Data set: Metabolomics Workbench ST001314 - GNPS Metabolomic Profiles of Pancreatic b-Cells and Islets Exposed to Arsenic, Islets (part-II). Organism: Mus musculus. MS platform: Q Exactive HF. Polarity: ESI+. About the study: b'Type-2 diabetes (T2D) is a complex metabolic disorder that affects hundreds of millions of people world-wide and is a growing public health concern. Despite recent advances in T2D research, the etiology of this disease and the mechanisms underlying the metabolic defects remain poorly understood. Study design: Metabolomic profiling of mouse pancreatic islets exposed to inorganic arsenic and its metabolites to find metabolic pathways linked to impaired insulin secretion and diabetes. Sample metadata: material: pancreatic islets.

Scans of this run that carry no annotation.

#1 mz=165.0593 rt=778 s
m_z 84.9596 | int 1.000
m_z 91.9395 | int 0.050
m_z 102.9701 | int 0.128
m_z 104.9482 | int 0.212
m_z 106.9636 | int 0.202
m_z 116.9856 | int 0.074
m_z 120.0199 | int 0.239
m_z 121.0164 | int 0.119
m_z 134.9963 | int 0.071
m_z 138.0305 | int 0.050

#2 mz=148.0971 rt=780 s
m_z 84.9596 | int 1.000
m_z 88.0757 | int 0.038
m_z 102.9702 | int 0.162
m_z 116.9859 | int 0.031
m_z 120.9809 | int 0.042

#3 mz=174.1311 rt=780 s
m_z 98.9594 | int 0.299
m_z 118.0673 | int 0.068
m_z 131.9819 | int 0.047
m_z 132.0812 | int 0.107
m_z 142.9493 | int 0.052
m_z 159.0146 | int 0.054
m_z 160.0139 | int 0.424
m_z 160.9612 | int 0.085
m_z 161.0099 | int 0.214
m_z 174.1286 | int 1.000

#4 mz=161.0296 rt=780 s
m_z 96.9376 | int 0.129
m_z 113.0187 | int 0.150
m_z 115.0145 | int 1.000
m_z 127.0345 | int 0.427
m_z 129.0302 | int 0.975
m_z 132.9585 | int 0.102
m_z 133.0249 | int 0.185
m_z 146.9732 | int 0.110
m_z 147.0154 | int 0.080
m_z 147.0408 | int 0.117

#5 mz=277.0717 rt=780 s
m_z 57.0700 | int 0.077
m_z 84.9598 | int 0.132
m_z 107.0861 | int 0.079
m_z 133.0647 | int 0.078
m_z 165.0549 | int 0.170
m_z 221.1172 | int 0.561
m_z 231.0555 | int 0.167
m_z 248.9327 | int 0.114
m_z 262.9262 | int 0.143
m_z 277.0738 | int 1.000

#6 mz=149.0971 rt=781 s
m_z 72.9371 | int 0.155
m_z 84.9597 | int 0.567
m_z 85.9634 | int 0.256
m_z 86.9539 | int 0.209
m_z 88.9684 | int 0.232
m_z 102.9477 | int 0.166
m_z 104.9633 | int 1.000
m_z 118.9790 | int 0.238
m_z 122.9740 | int 0.218
m_z 136.9896 | int 0.184

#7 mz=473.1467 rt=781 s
m_z 60.0809 | int 0.179
m_z 409.1743 | int 0.491
m_z 410.1761 | int 0.045
m_z 473.1454 | int 1.000

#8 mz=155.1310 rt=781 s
m_z 60.0809 | int 0.193
m_z 95.0081 | int 0.059
m_z 99.0031 | int 0.100
m_z 106.9434 | int 0.192
m_z 108.9590 | int 0.192
m_z 113.0188 | int 1.000
m_z 122.9748 | int 0.042
m_z 123.0032 | int 0.099
m_z 127.0344 | int 0.124
m_z 141.0135 | int 0.543

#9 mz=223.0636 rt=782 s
m_z 84.9592 | int 0.237
m_z 145.9663 | int 0.394
m_z 149.0233 | int 0.221
m_z 163.0278 | int 0.484
m_z 163.9765 | int 0.444
m_z 177.9628 | int 0.316
m_z 177.9939 | int 0.241
m_z 191.0242 | int 0.318
m_z 207.0330 | int 0.208
m_z 223.0602 | int 1.000

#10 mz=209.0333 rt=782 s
m_z 84.9596 | int 1.000
m_z 98.9861 | int 0.038
m_z 100.9584 | int 0.040
m_z 102.9702 | int 0.136
m_z 120.9807 | int 0.034
m_z 144.9848 | int 0.069
m_z 162.9593 | int 0.031
m_z 162.9957 | int 0.235
m_z 177.0074 | int 0.057
m_z 181.0036 | int 0.033

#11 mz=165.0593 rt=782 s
m_z 84.9596 | int 1.000
m_z 91.9394 | int 0.054
m_z 102.9702 | int 0.145
m_z 104.9483 | int 0.225
m_z 106.9636 | int 0.213
m_z 116.9856 | int 0.073
m_z 120.0199 | int 0.242
m_z 120.9806 | int 0.053
m_z 121.0163 | int 0.126
m_z 134.9963 | int 0.068

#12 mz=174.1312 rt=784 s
m_z 98.9595 | int 0.275
m_z 118.0673 | int 0.068
m_z 131.9820 | int 0.042
m_z 132.0812 | int 0.108
m_z 142.9493 | int 0.050
m_z 159.0160 | int 0.044
m_z 160.0141 | int 0.409
m_z 160.9610 | int 0.083
m_z 161.0100 | int 0.198
m_z 174.1288 | int 1.000

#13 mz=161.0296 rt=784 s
m_z 96.9375 | int 0.116
m_z 113.0189 | int 0.149
m_z 115.0146 | int 1.000
m_z 127.0346 | int 0.462
m_z 129.0302 | int 0.966
m_z 132.9585 | int 0.093
m_z 133.0250 | int 0.176
m_z 146.9733 | int 0.111
m_z 147.0151 | int 0.085
m_z 147.0410 | int 0.137

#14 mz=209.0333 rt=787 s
m_z 84.9596 | int 1.000
m_z 98.9866 | int 0.040
m_z 100.9584 | int 0.043
m_z 102.9702 | int 0.141
m_z 120.9806 | int 0.039
m_z 144.9850 | int 0.067
m_z 162.9595 | int 0.031
m_z 162.9959 | int 0.231
m_z 177.0105 | int 0.052
m_z 181.0043 | int 0.033

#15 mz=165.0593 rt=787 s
m_z 84.9596 | int 1.000
m_z 91.9395 | int 0.056
m_z 102.9702 | int 0.135
m_z 104.9483 | int 0.234
m_z 106.9637 | int 0.225
m_z 116.9857 | int 0.073
m_z 120.0200 | int 0.246
m_z 121.0164 | int 0.133
m_z 134.9965 | int 0.071
m_z 138.0304 | int 0.054

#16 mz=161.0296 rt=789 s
m_z 96.9376 | int 0.124
m_z 113.0187 | int 0.136
m_z 115.0145 | int 1.000
m_z 127.0345 | int 0.420
m_z 129.0301 | int 0.943
m_z 132.9585 | int 0.104
m_z 133.0248 | int 0.160
m_z 146.9729 | int 0.111
m_z 147.0151 | int 0.078
m_z 147.0406 | int 0.115

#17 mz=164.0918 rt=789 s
m_z 74.9528 | int 0.221
m_z 88.9684 | int 0.476
m_z 99.9351 | int 0.754
m_z 101.0083 | int 0.407
m_z 104.9634 | int 1.000
m_z 117.9458 | int 0.656
m_z 119.0189 | int 0.991
m_z 131.9615 | int 0.252
m_z 132.9583 | int 0.316
m_z 150.9688 | int 0.245

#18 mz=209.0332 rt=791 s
m_z 84.9596 | int 1.000
m_z 98.9864 | int 0.040
m_z 100.9585 | int 0.038
m_z 102.9701 | int 0.151
m_z 120.9807 | int 0.036
m_z 144.9846 | int 0.072
m_z 162.9590 | int 0.037
m_z 162.9953 | int 0.246
m_z 177.0075 | int 0.056
m_z 181.0033 | int 0.032

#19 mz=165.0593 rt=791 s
m_z 84.9597 | int 1.000
m_z 102.9703 | int 0.144
m_z 104.9484 | int 0.231
m_z 106.9638 | int 0.235
m_z 116.9858 | int 0.072
m_z 120.0201 | int 0.257
m_z 120.9809 | int 0.059
m_z 121.0165 | int 0.132
m_z 134.9964 | int 0.076
m_z 138.0308 | int 0.057

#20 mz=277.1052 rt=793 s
m_z 84.9596 | int 0.230
m_z 158.9281 | int 0.270
m_z 186.9228 | int 0.152
m_z 204.9327 | int 0.182
m_z 214.9176 | int 0.149
m_z 215.0967 | int 0.189
m_z 232.9275 | int 1.000
m_z 233.1043 | int 0.672
m_z 250.9378 | int 0.501
m_z 251.1130 | int 0.146

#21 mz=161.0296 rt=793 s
m_z 96.9375 | int 0.126
m_z 113.0186 | int 0.145
m_z 115.0145 | int 1.000
m_z 127.0345 | int 0.427
m_z 129.0301 | int 0.944
m_z 132.9587 | int 0.101
m_z 133.0249 | int 0.167
m_z 146.9728 | int 0.093
m_z 147.0150 | int 0.088
m_z 147.0407 | int 0.130

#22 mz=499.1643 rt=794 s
m_z 98.9751 | int 0.402
m_z 124.9911 | int 0.284
m_z 143.0016 | int 0.480
m_z 185.0120 | int 0.354
m_z 251.0589 | int 0.223
m_z 277.0753 | int 0.198
m_z 365.0903 | int 0.237
m_z 453.1580 | int 0.782
m_z 471.1704 | int 0.437
m_z 499.1581 | int 1.000

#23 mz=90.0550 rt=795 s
m_z 72.0808 | int 1.000
m_z 90.0548 | int 0.250

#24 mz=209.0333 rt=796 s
m_z 84.9597 | int 1.000
m_z 98.9865 | int 0.036
m_z 100.9583 | int 0.044
m_z 102.9702 | int 0.142
m_z 120.9806 | int 0.033
m_z 144.9842 | int 0.080
m_z 162.9591 | int 0.035
m_z 162.9950 | int 0.227
m_z 177.0101 | int 0.050
m_z 181.0027 | int 0.032

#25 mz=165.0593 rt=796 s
m_z 84.9596 | int 1.000
m_z 91.9395 | int 0.065
m_z 102.9701 | int 0.132
m_z 104.9482 | int 0.254
m_z 106.9637 | int 0.243
m_z 116.9855 | int 0.075
m_z 120.0199 | int 0.275
m_z 121.0163 | int 0.150
m_z 134.9964 | int 0.067
m_z 138.0304 | int 0.059

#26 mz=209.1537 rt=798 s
m_z 84.9597 | int 0.940
m_z 98.9864 | int 0.038
m_z 100.9585 | int 0.035
m_z 102.9703 | int 0.117
m_z 144.9846 | int 0.075
m_z 162.9592 | int 0.033
m_z 162.9953 | int 0.202
m_z 177.0081 | int 0.051
m_z 209.1535 | int 1.000

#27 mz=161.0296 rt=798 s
m_z 96.9375 | int 0.116
m_z 113.0190 | int 0.141
m_z 115.0145 | int 1.000
m_z 127.0345 | int 0.408
m_z 129.0301 | int 0.963
m_z 132.9587 | int 0.090
m_z 133.0249 | int 0.160
m_z 146.9728 | int 0.097
m_z 147.0149 | int 0.093
m_z 147.0410 | int 0.109

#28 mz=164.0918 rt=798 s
m_z 88.9684 | int 0.416
m_z 90.9477 | int 0.205
m_z 99.9350 | int 0.750
m_z 101.0083 | int 0.381
m_z 104.9633 | int 0.979
m_z 117.9457 | int 0.599
m_z 119.0189 | int 1.000
m_z 131.9614 | int 0.228
m_z 132.9582 | int 0.316
m_z 150.9688 | int 0.239

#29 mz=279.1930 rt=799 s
m_z 84.9596 | int 0.235
m_z 149.0233 | int 0.125
m_z 158.9275 | int 0.291
m_z 186.9221 | int 0.155
m_z 204.9327 | int 0.186
m_z 214.9167 | int 0.190
m_z 232.9275 | int 1.000
m_z 246.9445 | int 0.135
m_z 250.9382 | int 0.510
m_z 279.1936 | int 0.923

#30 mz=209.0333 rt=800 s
m_z 84.9596 | int 1.000
m_z 98.9864 | int 0.039
m_z 100.9585 | int 0.044
m_z 102.9702 | int 0.141
m_z 125.0956 | int 0.032
m_z 144.9848 | int 0.076
m_z 153.1275 | int 0.058
m_z 162.9592 | int 0.037
m_z 162.9953 | int 0.231
m_z 177.0076 | int 0.051

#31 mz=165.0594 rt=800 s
m_z 84.9596 | int 1.000
m_z 102.9702 | int 0.121
m_z 104.9483 | int 0.253
m_z 106.9637 | int 0.262
m_z 116.9858 | int 0.072
m_z 120.0200 | int 0.297
m_z 121.0165 | int 0.137
m_z 134.9962 | int 0.062
m_z 138.0302 | int 0.060
m_z 152.9692 | int 0.062

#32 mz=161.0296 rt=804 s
m_z 96.9377 | int 0.128
m_z 113.0189 | int 0.135
m_z 115.0146 | int 1.000
m_z 127.0346 | int 0.424
m_z 129.0302 | int 0.955
m_z 132.9587 | int 0.072
m_z 133.0250 | int 0.150
m_z 146.9733 | int 0.093
m_z 147.0153 | int 0.085
m_z 147.0413 | int 0.097

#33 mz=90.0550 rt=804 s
m_z 72.0807 | int 1.000
m_z 90.0550 | int 0.381

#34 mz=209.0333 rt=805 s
m_z 84.9597 | int 1.000
m_z 98.9866 | int 0.033
m_z 100.9582 | int 0.046
m_z 102.9703 | int 0.153
m_z 120.9807 | int 0.036
m_z 144.9844 | int 0.069
m_z 162.9595 | int 0.040
m_z 162.9955 | int 0.240
m_z 177.0072 | int 0.054
m_z 181.0059 | int 0.035

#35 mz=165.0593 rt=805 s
m_z 84.9596 | int 1.000
m_z 91.9395 | int 0.068
m_z 102.9702 | int 0.133
m_z 104.9483 | int 0.276
m_z 106.9637 | int 0.267
m_z 116.9855 | int 0.081
m_z 120.0199 | int 0.305
m_z 121.0163 | int 0.142
m_z 134.9962 | int 0.068
m_z 138.0305 | int 0.062

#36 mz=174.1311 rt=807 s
m_z 98.9594 | int 0.316
m_z 118.0672 | int 0.068
m_z 131.9819 | int 0.048
m_z 132.0810 | int 0.107
m_z 142.9495 | int 0.058
m_z 159.0156 | int 0.043
m_z 160.0139 | int 0.396
m_z 160.9610 | int 0.097
m_z 161.0099 | int 0.199
m_z 174.1284 | int 1.000

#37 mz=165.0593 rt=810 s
m_z 70.9802 | int 0.062
m_z 84.9597 | int 1.000
m_z 91.9395 | int 0.063
m_z 102.9702 | int 0.122
m_z 104.9483 | int 0.265
m_z 106.9637 | int 0.264
m_z 116.9858 | int 0.074
m_z 120.0201 | int 0.320
m_z 121.0166 | int 0.149
m_z 134.9963 | int 0.066

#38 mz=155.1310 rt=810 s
m_z 60.0809 | int 0.245
m_z 95.0083 | int 0.064
m_z 99.0031 | int 0.099
m_z 106.9434 | int 0.229
m_z 108.9589 | int 0.218
m_z 113.0187 | int 1.000
m_z 122.9747 | int 0.051
m_z 123.0030 | int 0.091
m_z 127.0344 | int 0.118
m_z 141.0134 | int 0.548

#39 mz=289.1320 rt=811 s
m_z 84.9596 | int 0.119
m_z 90.9766 | int 0.681
m_z 220.9345 | int 0.318
m_z 229.1131 | int 0.128
m_z 242.9294 | int 0.250
m_z 247.1215 | int 1.000
m_z 260.9350 | int 0.076
m_z 261.1385 | int 0.114
m_z 265.1317 | int 0.623
m_z 275.1160 | int 0.227

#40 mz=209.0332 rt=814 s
m_z 84.9597 | int 1.000
m_z 98.9865 | int 0.035
m_z 100.9584 | int 0.043
m_z 102.9702 | int 0.132
m_z 120.9809 | int 0.031
m_z 144.9828 | int 0.081
m_z 162.9583 | int 0.033
m_z 162.9943 | int 0.244
m_z 177.0079 | int 0.053
m_z 181.0025 | int 0.033

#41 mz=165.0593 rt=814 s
m_z 84.9596 | int 1.000
m_z 91.9393 | int 0.070
m_z 102.9701 | int 0.134
m_z 104.9482 | int 0.278
m_z 106.9636 | int 0.282
m_z 116.9856 | int 0.079
m_z 120.0199 | int 0.321
m_z 121.0163 | int 0.162
m_z 138.0304 | int 0.071
m_z 152.9690 | int 0.071

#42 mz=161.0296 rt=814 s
m_z 96.9375 | int 0.107
m_z 113.0187 | int 0.142
m_z 115.0144 | int 1.000
m_z 127.0344 | int 0.412
m_z 129.0301 | int 0.965
m_z 132.9587 | int 0.076
m_z 133.0246 | int 0.163
m_z 146.9736 | int 0.094
m_z 147.0150 | int 0.078
m_z 147.0408 | int 0.105

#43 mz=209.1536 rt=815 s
m_z 84.9596 | int 1.000
m_z 98.9863 | int 0.035
m_z 100.9580 | int 0.043
m_z 102.9702 | int 0.143
m_z 120.9808 | int 0.037
m_z 144.9833 | int 0.068
m_z 162.9584 | int 0.036
m_z 162.9943 | int 0.244
m_z 177.0067 | int 0.063
m_z 209.1533 | int 0.295

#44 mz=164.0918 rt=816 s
m_z 88.9683 | int 0.398
m_z 90.9477 | int 0.180
m_z 99.9351 | int 0.705
m_z 101.0083 | int 0.376
m_z 104.9634 | int 0.872
m_z 117.9458 | int 0.593
m_z 119.0189 | int 1.000
m_z 131.9616 | int 0.236
m_z 132.9583 | int 0.295
m_z 150.9690 | int 0.199

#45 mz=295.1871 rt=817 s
m_z 60.0809 | int 1.000
m_z 84.9594 | int 0.140
m_z 174.9003 | int 0.143
m_z 192.9106 | int 0.143
m_z 236.8755 | int 0.058
m_z 248.9000 | int 0.257
m_z 250.8937 | int 0.067
m_z 254.8871 | int 0.056
m_z 263.2025 | int 0.095
m_z 266.9119 | int 0.156

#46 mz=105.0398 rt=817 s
m_z 60.0445 | int 0.167
m_z 70.0654 | int 0.596
m_z 77.0091 | int 0.066
m_z 88.0754 | int 1.000

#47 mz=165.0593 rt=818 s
m_z 84.9596 | int 1.000
m_z 102.0093 | int 0.068
m_z 102.9703 | int 0.136
m_z 104.9483 | int 0.287
m_z 106.9637 | int 0.273
m_z 116.9858 | int 0.069
m_z 120.0201 | int 0.335
m_z 121.0164 | int 0.161
m_z 134.9964 | int 0.069
m_z 138.0305 | int 0.074

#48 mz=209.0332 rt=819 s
m_z 84.9596 | int 1.000
m_z 98.9864 | int 0.037
m_z 100.9581 | int 0.047
m_z 102.9701 | int 0.148
m_z 120.9805 | int 0.035
m_z 144.9838 | int 0.068
m_z 162.9586 | int 0.035
m_z 162.9949 | int 0.248
m_z 177.0077 | int 0.052
m_z 181.0027 | int 0.033

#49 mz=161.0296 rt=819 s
m_z 96.9376 | int 0.110
m_z 113.0188 | int 0.154
m_z 115.0145 | int 1.000
m_z 127.0345 | int 0.405
m_z 129.0302 | int 0.962
m_z 132.9582 | int 0.075
m_z 133.0248 | int 0.154
m_z 146.9735 | int 0.080
m_z 147.0148 | int 0.084
m_z 147.0405 | int 0.105

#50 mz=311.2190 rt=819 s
m_z 60.0810 | int 0.230
m_z 84.9597 | int 0.034
m_z 185.0431 | int 0.033
m_z 232.9291 | int 0.046
m_z 250.9371 | int 0.023
m_z 264.8755 | int 0.022
m_z 265.9411 | int 0.028
m_z 294.0530 | int 0.125
m_z 295.0568 | int 0.023
m_z 311.2205 | int 1.000

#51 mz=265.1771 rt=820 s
m_z 84.9595 | int 0.142
m_z 202.9845 | int 0.111
m_z 218.9468 | int 0.093
m_z 219.0262 | int 0.070
m_z 220.9949 | int 0.252
m_z 232.9231 | int 0.124
m_z 236.9579 | int 0.099
m_z 237.9098 | int 0.122
m_z 251.0101 | int 0.142
m_z 265.1766 | int 1.000

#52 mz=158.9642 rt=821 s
m_z 72.0443 | int 0.292
m_z 90.9766 | int 1.000
m_z 95.0077 | int 0.062
m_z 103.0935 | int 0.063
m_z 110.9396 | int 0.087
m_z 112.9540 | int 0.111
m_z 113.0187 | int 0.578
m_z 114.0535 | int 0.147
m_z 127.0347 | int 0.991
m_z 131.0845 | int 0.058

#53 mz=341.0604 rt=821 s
m_z 69.0700 | int 0.034
m_z 84.9599 | int 0.041
m_z 218.2775 | int 0.061
m_z 295.0275 | int 0.065
m_z 309.1810 | int 0.063
m_z 327.1829 | int 0.054
m_z 341.0583 | int 1.000

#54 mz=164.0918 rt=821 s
m_z 74.9527 | int 0.191
m_z 88.9683 | int 0.411
m_z 90.9477 | int 0.189
m_z 99.9350 | int 0.773
m_z 101.0083 | int 0.391
m_z 104.9633 | int 0.872
m_z 117.9456 | int 0.625
m_z 119.0188 | int 1.000
m_z 131.9612 | int 0.233
m_z 132.9581 | int 0.282

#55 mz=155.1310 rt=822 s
m_z 60.0810 | int 0.206
m_z 95.0084 | int 0.074
m_z 99.0032 | int 0.099
m_z 106.9434 | int 0.221
m_z 108.9589 | int 0.223
m_z 113.0188 | int 1.000
m_z 122.9746 | int 0.052
m_z 123.0030 | int 0.089
m_z 127.0345 | int 0.121
m_z 141.0135 | int 0.539

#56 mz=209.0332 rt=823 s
m_z 84.9596 | int 1.000
m_z 98.9864 | int 0.038
m_z 100.9584 | int 0.046
m_z 102.9701 | int 0.139
m_z 120.9808 | int 0.034
m_z 144.9846 | int 0.074
m_z 162.9593 | int 0.032
m_z 162.9955 | int 0.242
m_z 177.0074 | int 0.057
m_z 181.0027 | int 0.031

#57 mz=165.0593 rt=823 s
m_z 84.9596 | int 1.000
m_z 91.9396 | int 0.074
m_z 102.9702 | int 0.141
m_z 104.9483 | int 0.302
m_z 106.9637 | int 0.297
m_z 116.9858 | int 0.072
m_z 120.0200 | int 0.350
m_z 121.0164 | int 0.173
m_z 134.9963 | int 0.077
m_z 138.0304 | int 0.078

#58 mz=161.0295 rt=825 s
m_z 96.9375 | int 0.100
m_z 113.0187 | int 0.135
m_z 115.0145 | int 1.000
m_z 127.0344 | int 0.441
m_z 129.0301 | int 0.958
m_z 132.9586 | int 0.072
m_z 133.0249 | int 0.154
m_z 146.9731 | int 0.093
m_z 147.0152 | int 0.080
m_z 147.0410 | int 0.125

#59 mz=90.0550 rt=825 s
m_z 72.0808 | int 1.000
m_z 90.0553 | int 0.314

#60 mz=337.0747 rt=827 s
m_z 127.0366 | int 0.016
m_z 218.8686 | int 0.024
m_z 221.1045 | int 0.011
m_z 258.8654 | int 0.008
m_z 308.8997 | int 0.015
m_z 322.0535 | int 0.007
m_z 337.0755 | int 1.000

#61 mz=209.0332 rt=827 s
m_z 84.9597 | int 1.000
m_z 98.9864 | int 0.035
m_z 100.9584 | int 0.042
m_z 102.9702 | int 0.148
m_z 120.9810 | int 0.034
m_z 144.9846 | int 0.075
m_z 162.9594 | int 0.031
m_z 162.9953 | int 0.248
m_z 177.0104 | int 0.054
m_z 181.0031 | int 0.034

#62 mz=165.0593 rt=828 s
m_z 84.9596 | int 1.000
m_z 91.9395 | int 0.077
m_z 102.9702 | int 0.151
m_z 104.9482 | int 0.314
m_z 106.9637 | int 0.320
m_z 120.0200 | int 0.363
m_z 120.9805 | int 0.079
m_z 121.0164 | int 0.180
m_z 134.9964 | int 0.083
m_z 138.0306 | int 0.085

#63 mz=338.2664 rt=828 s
m_z 116.0530 | int 0.006
m_z 172.1155 | int 0.006
m_z 204.0871 | int 0.026
m_z 243.9186 | int 0.005
m_z 293.0320 | int 0.025
m_z 295.0400 | int 0.008
m_z 307.0288 | int 0.008
m_z 309.9064 | int 0.005
m_z 311.0428 | int 0.014
m_z 338.2663 | int 1.000

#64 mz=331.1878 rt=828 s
m_z 84.9592 | int 0.053
m_z 98.9839 | int 0.190
m_z 111.0434 | int 0.027
m_z 174.9901 | int 0.020
m_z 220.0940 | int 0.031
m_z 285.1363 | int 0.024
m_z 299.0460 | int 0.033
m_z 299.1617 | int 0.204
m_z 317.1619 | int 0.022
m_z 331.1908 | int 1.000

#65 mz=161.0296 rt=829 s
m_z 96.9377 | int 0.113
m_z 113.0189 | int 0.141
m_z 115.0146 | int 1.000
m_z 127.0346 | int 0.427
m_z 129.0303 | int 0.979
m_z 132.9588 | int 0.074
m_z 133.0250 | int 0.147
m_z 146.9737 | int 0.087
m_z 147.0150 | int 0.076
m_z 147.0410 | int 0.113

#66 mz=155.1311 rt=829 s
m_z 60.0809 | int 0.212
m_z 95.0086 | int 0.060
m_z 99.0032 | int 0.102
m_z 106.9434 | int 0.230
m_z 108.9590 | int 0.235
m_z 113.0188 | int 1.000
m_z 122.9744 | int 0.065
m_z 123.0030 | int 0.100
m_z 127.0346 | int 0.124
m_z 141.0135 | int 0.542

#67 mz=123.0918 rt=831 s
m_z 59.9304 | int 0.049
m_z 60.9384 | int 0.066
m_z 77.9411 | int 0.046
m_z 81.0703 | int 0.043
m_z 93.9358 | int 0.075
m_z 94.9435 | int 0.055
m_z 106.9435 | int 0.439
m_z 108.9593 | int 0.261
m_z 109.9671 | int 0.037
m_z 123.0948 | int 1.000

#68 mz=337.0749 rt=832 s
m_z 84.9582 | int 0.006
m_z 127.0373 | int 0.012
m_z 173.0958 | int 0.006
m_z 204.0871 | int 0.017
m_z 218.8683 | int 0.027
m_z 258.8633 | int 0.006
m_z 308.9023 | int 0.012
m_z 337.0751 | int 1.000

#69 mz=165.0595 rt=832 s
m_z 70.9802 | int 0.078
m_z 84.9596 | int 1.000
m_z 91.9396 | int 0.082
m_z 102.0093 | int 0.074
m_z 102.9702 | int 0.128
m_z 104.9482 | int 0.319
m_z 106.9637 | int 0.314
m_z 120.0200 | int 0.374
m_z 121.0163 | int 0.188
m_z 138.0305 | int 0.078

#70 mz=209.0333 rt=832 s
m_z 84.9596 | int 1.000
m_z 98.9865 | int 0.033
m_z 100.9582 | int 0.050
m_z 102.9701 | int 0.150
m_z 120.9807 | int 0.035
m_z 144.9837 | int 0.074
m_z 162.9589 | int 0.039
m_z 162.9950 | int 0.240
m_z 177.0093 | int 0.055
m_z 181.0020 | int 0.037

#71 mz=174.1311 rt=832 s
m_z 98.9595 | int 0.321
m_z 118.0671 | int 0.070
m_z 131.9822 | int 0.042
m_z 132.0813 | int 0.115
m_z 142.9495 | int 0.057
m_z 159.0159 | int 0.043
m_z 160.0141 | int 0.394
m_z 160.9611 | int 0.096
m_z 161.0101 | int 0.193
m_z 174.1287 | int 1.000

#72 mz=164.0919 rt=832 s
m_z 68.9822 | int 0.184
m_z 88.9684 | int 0.402
m_z 99.9351 | int 0.787
m_z 101.0083 | int 0.420
m_z 104.9634 | int 0.814
m_z 117.9458 | int 0.655
m_z 119.0189 | int 1.000
m_z 131.9614 | int 0.259
m_z 132.9583 | int 0.295
m_z 150.9688 | int 0.191

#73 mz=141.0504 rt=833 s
m_z 82.9460 | int 0.040
m_z 95.0084 | int 0.069
m_z 96.9624 | int 0.054
m_z 99.0037 | int 0.036
m_z 113.0189 | int 0.729
m_z 123.0575 | int 0.040
m_z 127.0345 | int 1.000

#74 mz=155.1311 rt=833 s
m_z 60.0810 | int 0.215
m_z 95.0082 | int 0.059
m_z 99.0033 | int 0.106
m_z 106.9436 | int 0.252
m_z 108.9590 | int 0.262
m_z 113.0189 | int 1.000
m_z 122.9746 | int 0.060
m_z 123.0033 | int 0.094
m_z 127.0345 | int 0.125
m_z 141.0136 | int 0.570

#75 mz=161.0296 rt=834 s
m_z 96.9375 | int 0.100
m_z 113.0188 | int 0.146
m_z 115.0145 | int 1.000
m_z 127.0344 | int 0.430
m_z 129.0301 | int 0.972
m_z 132.9584 | int 0.067
m_z 133.0247 | int 0.155
m_z 146.9734 | int 0.089
m_z 147.0148 | int 0.087
m_z 147.0407 | int 0.107

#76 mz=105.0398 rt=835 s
m_z 60.0447 | int 0.174
m_z 70.0653 | int 0.639
m_z 88.0759 | int 1.000

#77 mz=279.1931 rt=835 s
m_z 84.9595 | int 0.239
m_z 149.0234 | int 0.558
m_z 158.9279 | int 0.271
m_z 176.9369 | int 0.152
m_z 186.9221 | int 0.145
m_z 204.9335 | int 0.186
m_z 214.9175 | int 0.182
m_z 232.9278 | int 1.000
m_z 250.9382 | int 0.528
m_z 279.1918 | int 0.730

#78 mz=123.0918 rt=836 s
m_z 59.9305 | int 0.045
m_z 60.9382 | int 0.069
m_z 77.9409 | int 0.036
m_z 81.0700 | int 0.040
m_z 93.9358 | int 0.089
m_z 94.9441 | int 0.058
m_z 106.9436 | int 0.425
m_z 108.9591 | int 0.233
m_z 120.9594 | int 0.038
m_z 123.0947 | int 1.000

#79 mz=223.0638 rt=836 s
m_z 57.0702 | int 0.225
m_z 116.0530 | int 0.422
m_z 117.0557 | int 0.406
m_z 145.9669 | int 0.203
m_z 163.0273 | int 0.235
m_z 163.9774 | int 0.227
m_z 172.1160 | int 0.177
m_z 173.1185 | int 1.000
m_z 177.9616 | int 0.151
m_z 191.0222 | int 0.216

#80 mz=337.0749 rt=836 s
m_z 173.0948 | int 0.008
m_z 204.0870 | int 0.009
m_z 218.8675 | int 0.031
m_z 220.8837 | int 0.006
m_z 258.8602 | int 0.006
m_z 308.9010 | int 0.019
m_z 337.0747 | int 1.000

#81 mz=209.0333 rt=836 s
m_z 84.9597 | int 1.000
m_z 98.9867 | int 0.031
m_z 100.9582 | int 0.047
m_z 102.9702 | int 0.142
m_z 120.9811 | int 0.035
m_z 144.9840 | int 0.068
m_z 162.9595 | int 0.049
m_z 162.9955 | int 0.230
m_z 177.0072 | int 0.057

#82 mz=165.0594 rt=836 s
m_z 84.9596 | int 1.000
m_z 91.9395 | int 0.081
m_z 102.9702 | int 0.157
m_z 104.9483 | int 0.331
m_z 106.9637 | int 0.333
m_z 120.0200 | int 0.405
m_z 120.9806 | int 0.078
m_z 121.0164 | int 0.211
m_z 138.0305 | int 0.088
m_z 152.9691 | int 0.086

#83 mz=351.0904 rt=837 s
m_z 90.9761 | int 0.041
m_z 191.0150 | int 0.026
m_z 204.0867 | int 0.176
m_z 218.8679 | int 0.049
m_z 220.8818 | int 0.033
m_z 282.9039 | int 0.021
m_z 319.0732 | int 0.019
m_z 319.2234 | int 0.031
m_z 322.9221 | int 0.051
m_z 351.0894 | int 1.000

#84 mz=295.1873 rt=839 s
m_z 60.0809 | int 1.000
m_z 84.9594 | int 0.087
m_z 174.8992 | int 0.095
m_z 192.9111 | int 0.064
m_z 204.0881 | int 0.048
m_z 208.8839 | int 0.039
m_z 220.9066 | int 0.045
m_z 236.8771 | int 0.041
m_z 248.9007 | int 0.170
m_z 266.9133 | int 0.074

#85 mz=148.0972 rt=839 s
m_z 84.9597 | int 1.000
m_z 88.0757 | int 0.040
m_z 102.9702 | int 0.154
m_z 120.9809 | int 0.039

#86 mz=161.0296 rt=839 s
m_z 96.9375 | int 0.094
m_z 113.0188 | int 0.144
m_z 115.0145 | int 1.000
m_z 127.0345 | int 0.429
m_z 129.0302 | int 0.926
m_z 132.9586 | int 0.061
m_z 133.0249 | int 0.154
m_z 146.9733 | int 0.078
m_z 147.0148 | int 0.075
m_z 147.0406 | int 0.106

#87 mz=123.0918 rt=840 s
m_z 59.9302 | int 0.051
m_z 60.9380 | int 0.062
m_z 77.9410 | int 0.041
m_z 93.9360 | int 0.072
m_z 94.9438 | int 0.061
m_z 106.9434 | int 0.467
m_z 108.9591 | int 0.255
m_z 109.9668 | int 0.039
m_z 120.9587 | int 0.052
m_z 123.0946 | int 1.000

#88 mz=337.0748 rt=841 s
m_z 55.0542 | int 0.005
m_z 64.9766 | int 0.007
m_z 84.9589 | int 0.006
m_z 173.0959 | int 0.018
m_z 204.0870 | int 0.008
m_z 218.8683 | int 0.028
m_z 219.8685 | int 0.006
m_z 258.8645 | int 0.008
m_z 308.9034 | int 0.016
m_z 337.0745 | int 1.000

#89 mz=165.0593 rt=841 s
m_z 84.9596 | int 1.000
m_z 91.9396 | int 0.088
m_z 102.9702 | int 0.136
m_z 104.9482 | int 0.355
m_z 106.9637 | int 0.357
m_z 116.9857 | int 0.079
m_z 120.0199 | int 0.415
m_z 121.0163 | int 0.208
m_z 138.0304 | int 0.095
m_z 152.9689 | int 0.085

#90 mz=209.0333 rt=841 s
m_z 84.9596 | int 1.000
m_z 100.9582 | int 0.050
m_z 102.9701 | int 0.147
m_z 120.9804 | int 0.032
m_z 144.9840 | int 0.067
m_z 162.9592 | int 0.040
m_z 162.9949 | int 0.236
m_z 177.0097 | int 0.054

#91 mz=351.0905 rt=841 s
m_z 90.9765 | int 0.025
m_z 191.0171 | int 0.020
m_z 204.0868 | int 0.084
m_z 218.8687 | int 0.031
m_z 220.8801 | int 0.017
m_z 276.8702 | int 0.018
m_z 308.9034 | int 0.013
m_z 319.2256 | int 0.022
m_z 322.9115 | int 0.044
m_z 351.0890 | int 1.000

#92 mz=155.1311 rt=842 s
m_z 60.0809 | int 0.261
m_z 95.0081 | int 0.056
m_z 99.0030 | int 0.096
m_z 106.9434 | int 0.271
m_z 108.9588 | int 0.268
m_z 113.0187 | int 1.000
m_z 122.9748 | int 0.059
m_z 123.0031 | int 0.086
m_z 127.0343 | int 0.134
m_z 141.0134 | int 0.530

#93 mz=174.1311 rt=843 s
m_z 98.9594 | int 0.331
m_z 118.0674 | int 0.064
m_z 131.9821 | int 0.042
m_z 132.0812 | int 0.115
m_z 142.9492 | int 0.057
m_z 159.0159 | int 0.039
m_z 160.0141 | int 0.380
m_z 160.9611 | int 0.094
m_z 161.0099 | int 0.178
m_z 174.1285 | int 1.000

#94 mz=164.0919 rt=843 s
m_z 68.9821 | int 0.182
m_z 88.9682 | int 0.360
m_z 99.9350 | int 0.804
m_z 101.0082 | int 0.404
m_z 104.9633 | int 0.759
m_z 117.9457 | int 0.646
m_z 119.0188 | int 1.000
m_z 131.9612 | int 0.249
m_z 132.9582 | int 0.273
m_z 150.9688 | int 0.179

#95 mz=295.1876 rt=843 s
m_z 60.0810 | int 1.000
m_z 84.9596 | int 0.118
m_z 174.9001 | int 0.115
m_z 192.9115 | int 0.098
m_z 208.8807 | int 0.048
m_z 220.9050 | int 0.061
m_z 236.8787 | int 0.052
m_z 248.9006 | int 0.218
m_z 266.9109 | int 0.135
m_z 277.2155 | int 0.048

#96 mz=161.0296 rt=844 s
m_z 96.9376 | int 0.097
m_z 113.0188 | int 0.144
m_z 115.0145 | int 1.000
m_z 127.0344 | int 0.407
m_z 129.0301 | int 0.929
m_z 132.9583 | int 0.063
m_z 133.0249 | int 0.137
m_z 146.9737 | int 0.087
m_z 147.0149 | int 0.073
m_z 147.0409 | int 0.105

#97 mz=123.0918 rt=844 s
m_z 59.9304 | int 0.052
m_z 60.9382 | int 0.062
m_z 77.9406 | int 0.039
m_z 81.0697 | int 0.041
m_z 93.9357 | int 0.095
m_z 94.9437 | int 0.061
m_z 106.9435 | int 0.475
m_z 108.9592 | int 0.261
m_z 120.9587 | int 0.045
m_z 123.0945 | int 1.000

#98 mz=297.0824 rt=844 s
m_z 60.0809 | int 0.312
m_z 84.9597 | int 0.167
m_z 91.0572 | int 0.134
m_z 225.0426 | int 0.134
m_z 250.8996 | int 0.143
m_z 265.0208 | int 0.154
m_z 266.9961 | int 0.272
m_z 268.9118 | int 0.161
m_z 281.0517 | int 0.521
m_z 283.0297 | int 1.000

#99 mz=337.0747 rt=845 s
m_z 195.0989 | int 0.009
m_z 204.0855 | int 0.006
m_z 209.1152 | int 0.006
m_z 218.8685 | int 0.026
m_z 220.8827 | int 0.006
m_z 258.8606 | int 0.005
m_z 305.1630 | int 0.006
m_z 308.9021 | int 0.020
m_z 322.9176 | int 0.009
m_z 337.0749 | int 1.000

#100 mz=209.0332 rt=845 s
m_z 84.9596 | int 1.000
m_z 100.9580 | int 0.049
m_z 102.9701 | int 0.138
m_z 120.9810 | int 0.034
m_z 144.9843 | int 0.077
m_z 162.9594 | int 0.037
m_z 162.9954 | int 0.237
m_z 177.0075 | int 0.059
